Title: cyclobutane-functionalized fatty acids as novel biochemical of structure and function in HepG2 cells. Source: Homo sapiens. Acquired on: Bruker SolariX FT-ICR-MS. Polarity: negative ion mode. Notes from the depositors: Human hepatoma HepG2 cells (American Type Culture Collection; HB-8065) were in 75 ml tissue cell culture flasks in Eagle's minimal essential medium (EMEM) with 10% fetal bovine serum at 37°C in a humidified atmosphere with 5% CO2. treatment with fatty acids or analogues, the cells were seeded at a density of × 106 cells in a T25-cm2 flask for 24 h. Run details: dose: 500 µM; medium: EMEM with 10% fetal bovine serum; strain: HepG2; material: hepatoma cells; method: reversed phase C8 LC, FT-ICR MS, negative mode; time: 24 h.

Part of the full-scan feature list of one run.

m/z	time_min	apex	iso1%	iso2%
449.144	11.01	4.9e5	20	-
449.144	11.53	4.5e5	31	-
499.164	12.73	3.6e5	-	-
431.178	12.73	3.1e5	-	-
522.312	15.88	2.6e5	-	-
293.177	16.00	1.7e5	-	-
341.266	16.10	2.7e5	35	-
450.257	16.10	1.7e5	-	-
792.519	16.25	4.6e5	-	-
790.504	16.25	2.2e5	-	-
500.271	16.27	3.0e5	-	-
806.570	16.28	3.7e5	56	-
219.174	16.34	4.2e5	24	-
299.199	16.35	2.3e5	-	-
793.523	16.38	2.7e5	-	-
916.600	16.40	2.0e5	-	-
297.241	16.70	2.2e5	-	-
445.311	16.97	3.9e5	33	-
610.361	17.12	1.7e5	-	-
325.272	17.13	2.2e5	-	-
325.272	17.27	5.5e5	-	-
326.275	17.31	1.8e5	-	-
325.272	17.36	6.7e5	-	-
538.306	17.46	1.8e5	-	-
452.272	17.63	2.1e6	24	-
323.256	17.70	4.2e5	-	-
653.288	17.76	1.8e5	55	-
325.272	17.79	6.1e5	-	-
325.272	17.89	1.1e6	-	-
651.543	17.95	4.0e5	65	-
325.272	17.97	1.3e6	24	-
478.287	18.03	2.0e6	27	6
599.309	18.16	2.8e5	34	-
918.616	18.72	2.1e5	-	-
401.286	18.93	1.7e5	-	-
540.322	19.29	2.0e6	27	6
480.303	19.41	2.8e6	28	3
506.317	19.63	2.7e5	30	-
566.336	19.65	8.5e5	-	-
567.340	19.72	3.1e5	-	-
255.231	19.78	3.9e5	-	-
1002.740	19.84	1.7e5	-	-
281.247	20.05	5.9e5	22	-
281.247	20.09	5.1e5	-	-
465.298	20.12	1.8e5	46	-
792.519	20.20	1.7e6	-	-
794.525	20.23	2.5e5	-	-
808.577	20.29	2.2e5	-	-
793.523	20.35	8.1e5	-	-
819.536	20.68	2.4e5	-	-
818.533	20.74	4.7e5	-	-
844.548	20.75	1.8e5	-	-
857.651	20.78	2.0e5	-	-
283.262	21.19	2.9e5	-	-
283.262	21.32	5.9e5	27	-
846.563	21.45	4.1e5	-	-
832.585	21.45	3.1e5	-	-
806.570	21.47	1.1e6	-	-
847.566	21.50	1.7e5	-	-
874.556	21.51	1.9e5	-	-
807.574	21.57	5.9e5	-	-
947.557	21.60	2.2e5	60	-
820.549	21.66	5.8e5	46	18
297.277	21.68	7.8e5	-	-
297.277	21.72	1.7e6	-	-
297.277	21.80	3.8e6	14	-
297.277	21.86	7.0e6	19	-
596.545	21.92	2.6e5	-	-
198.528	21.93	5.2e5	-	-
1059.839	21.93	3.0e5	39	-
298.277	21.95	1.8e5	-	-
297.277	21.96	1.4e7	22	2
595.544	21.96	8.9e5	42	-
595.538	21.96	3.9e5	25	-
617.537	21.96	2.3e5	60	-
872.541	21.98	2.1e5	52	-
595.556	21.99	1.2e7	41	9
198.528	21.99	6.7e5	42	-
148.642	21.99	1.9e5	-	-
297.278	22.01	1.4e7	21	-
596.570	22.01	3.5e5	-	-
297.789	22.01	1.8e5	47	-
1058.836	22.02	3.6e5	-	-
298.284	22.02	2.1e5	-	-
671.067	22.05	1.7e5	-	-
875.504	22.08	4.0e5	-	-
729.161	22.14	2.9e5	46	27
297.278	22.17	1.3e6	-	-
925.517	22.17	1.9e5	74	-
851.505	22.19	4.0e5	54	-
874.557	22.19	2.7e5	-	-
846.563	22.23	3.4e5	51	-
568.352	22.23	2.4e5	49	-
824.522	22.23	2.0e5	-	-
832.587	22.31	2.6e5	72	-
849.490	22.32	2.1e5	39	-
820.549	22.37	7.9e5	58	-
877.519	22.38	6.2e5	51	-
927.532	22.40	7.7e5	62	-
806.570	22.46	1.1e6	-	-
